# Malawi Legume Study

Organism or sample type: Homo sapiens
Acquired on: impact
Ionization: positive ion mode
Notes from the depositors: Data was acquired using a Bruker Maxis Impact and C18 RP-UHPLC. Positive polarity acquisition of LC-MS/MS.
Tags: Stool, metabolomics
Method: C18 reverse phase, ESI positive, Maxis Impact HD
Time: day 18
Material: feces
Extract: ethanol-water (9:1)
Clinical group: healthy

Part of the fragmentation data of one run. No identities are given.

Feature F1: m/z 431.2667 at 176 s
<mass>159.090 170.063 180.100 195.117 262.197 307.189 398.163 412.210 429.239 431.266</mass>
<intensity>36 36 45 74 44 282 36 36 33 1000</intensity>

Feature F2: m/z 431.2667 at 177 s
<mass>112.076 159.091 180.103 287.117 303.174 307.194 308.194 310.132 415.195 431.264</mass>
<intensity>72 70 104 135 76 315 93 72 81 1000</intensity>

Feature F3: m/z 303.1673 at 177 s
<mass>121.089 124.074 180.102 181.111 190.056 206.037 259.046 276.956 287.125 303.171</mass>
<intensity>105 306 1000 111 67 69 73 69 84 319</intensity>

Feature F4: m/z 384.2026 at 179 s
<mass>86.096 120.080 201.116 240.916 260.125 261.129 288.198 290.679 374.183 384.203</mass>
<intensity>186 142 113 96 689 125 113 151 105 1000</intensity>

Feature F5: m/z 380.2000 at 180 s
<mass>124.075 180.103 181.102 212.906 229.150 260.128 303.171 304.182 366.683 380.198</mass>
<intensity>147 1000 62 55 55 91 506 96 75 96</intensity>

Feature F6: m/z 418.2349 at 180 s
<mass>149.063 179.098 193.095 257.130 269.896 293.155 294.156 295.158 303.172 418.240</mass>
<intensity>90 111 228 108 126 287 1000 183 115 765</intensity>

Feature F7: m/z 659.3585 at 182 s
<mass>129.100 147.074 157.064 157.095 226.154 228.098 229.160 246.109 656.376 659.352</mass>
<intensity>150 188 313 183 240 387 286 155 144 1000</intensity>

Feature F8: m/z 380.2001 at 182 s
<mass>95.019 124.078 180.100 180.232 181.105 186.109 197.027 303.173 304.175 380.198</mass>
<intensity>64 151 1000 51 84 48 60 714 148 60</intensity>

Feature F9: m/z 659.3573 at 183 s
<mass>147.077 157.060 226.155 229.103 229.157 230.157 268.130 333.138 355.167 659.352</mass>
<intensity>242 146 256 108 645 136 201 169 96 1000</intensity>

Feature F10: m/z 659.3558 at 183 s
<mass>157.060 200.100 226.156 229.157 230.162 246.108 303.171 472.291 610.366 659.360</mass>
<intensity>159 121 401 665 101 121 104 132 172 1000</intensity>

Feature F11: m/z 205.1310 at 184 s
<mass>154.059 158.144 162.081 166.911 173.068 178.119 182.011 188.149 202.137 205.133</mass>
<intensity>83 73 112 135 132 145 99 76 79 1000</intensity>

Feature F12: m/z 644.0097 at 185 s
<mass>299.160 411.214 447.244 530.066 585.970 602.001 621.946 641.008 641.233 644.012</mass>
<intensity>95 147 134 84 106 84 93 129 84 1000</intensity>

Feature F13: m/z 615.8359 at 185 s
<mass>159.079 229.153 243.947 245.938 247.937 493.290 494.294 536.805 558.019 615.842</mass>
<intensity>195 750 231 233 185 264 240 262 248 1000</intensity>

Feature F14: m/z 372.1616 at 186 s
<mass>109.110 133.108 173.992 298.305 353.247 354.249 355.258 358.014 370.374 372.164</mass>
<intensity>266 252 302 237 1000 237 698 245 252 907</intensity>

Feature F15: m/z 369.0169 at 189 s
<mass>93.070 139.149 151.115 247.930 259.088 266.046 272.992 338.998 348.010 348.417</mass>
<intensity>682 530 1000 864 682 530 515 651 530 545</intensity>

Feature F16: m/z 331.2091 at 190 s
<mass>84.042 149.059 178.131 193.163 243.961 250.126 255.010 270.163 308.163 331.211</mass>
<intensity>81 94 87 90 81 90 92 90 121 1000</intensity>

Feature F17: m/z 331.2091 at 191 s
<mass>124.070 142.965 149.057 201.129 201.824 249.082 312.289 321.109 329.196 331.210</mass>
<intensity>102 93 222 89 93 99 96 89 191 1000</intensity>

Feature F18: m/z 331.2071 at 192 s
<mass>105.005 149.062 209.093 216.979 223.050 225.030 246.065 254.046 329.198 331.210</mass>
<intensity>100 97 97 109 103 121 103 106 168 1000</intensity>

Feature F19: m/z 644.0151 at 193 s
<mass>272.956 276.000 281.063 408.000 410.209 536.316 588.225 589.701 602.012 644.009</mass>
<intensity>114 129 120 117 129 126 120 114 146 1000</intensity>

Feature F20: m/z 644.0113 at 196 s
<mass>102.056 270.033 343.169 344.134 429.199 536.109 622.023 641.289 641.351 644.009</mass>
<intensity>58 78 76 65 58 81 89 97 75 1000</intensity>

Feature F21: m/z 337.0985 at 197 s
<mass>155.023 225.073 229.134 257.129 258.128 259.103 285.124 293.048 303.133 304.137</mass>
<intensity>140 200 196 1000 153 153 196 153 647 166</intensity>

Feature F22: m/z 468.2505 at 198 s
<mass>211.121 212.129 269.132 271.138 285.161 286.169 343.168 344.173 345.179 468.248</mass>
<intensity>167 59 59 78 331 62 154 960 241 1000</intensity>

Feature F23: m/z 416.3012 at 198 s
<mass>135.118 194.163 206.126 210.120 229.061 291.128 377.018 378.693 414.212 416.301</mass>
<intensity>80 54 54 58 100 76 68 56 113 1000</intensity>

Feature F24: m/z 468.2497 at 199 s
<mass>211.121 212.125 269.130 271.146 285.159 286.162 343.159 344.174 345.179 468.252</mass>
<intensity>92 97 77 70 266 93 71 1000 327 821</intensity>

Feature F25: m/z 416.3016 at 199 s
<mass>85.030 147.115 195.118 201.144 271.105 341.096 375.114 385.007 396.148 416.301</mass>
<intensity>108 83 82 67 61 85 87 69 57 1000</intensity>

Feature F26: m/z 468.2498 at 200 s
<mass>211.127 212.129 225.137 285.158 286.167 343.165 344.173 345.178 466.283 468.247</mass>
<intensity>82 66 83 270 55 167 1000 173 47 688</intensity>

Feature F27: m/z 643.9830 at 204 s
<mass>172.031 346.154 369.656 379.108 415.996 456.102 477.967 501.200 504.034 640.999</mass>
<intensity>647 745 647 647 647 745 667 1000 804 667</intensity>

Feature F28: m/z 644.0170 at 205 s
<mass>120.076 140.070 183.152 194.001 299.145 357.124 429.165 602.027 638.863 644.012</mass>
<intensity>123 62 64 68 66 66 66 108 70 1000</intensity>

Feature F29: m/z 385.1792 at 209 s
<mass>124.077 126.085 223.036 255.111 287.968 318.996 356.077 369.253 378.841 385.181</mass>
<intensity>122 71 46 174 48 57 48 71 52 1000</intensity>

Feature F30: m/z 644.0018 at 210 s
<mass>136.078 173.015 386.210 405.206 501.529 574.569 606.330 624.304 642.372 644.009</mass>
<intensity>111 87 95 85 85 102 83 90 97 1000</intensity>
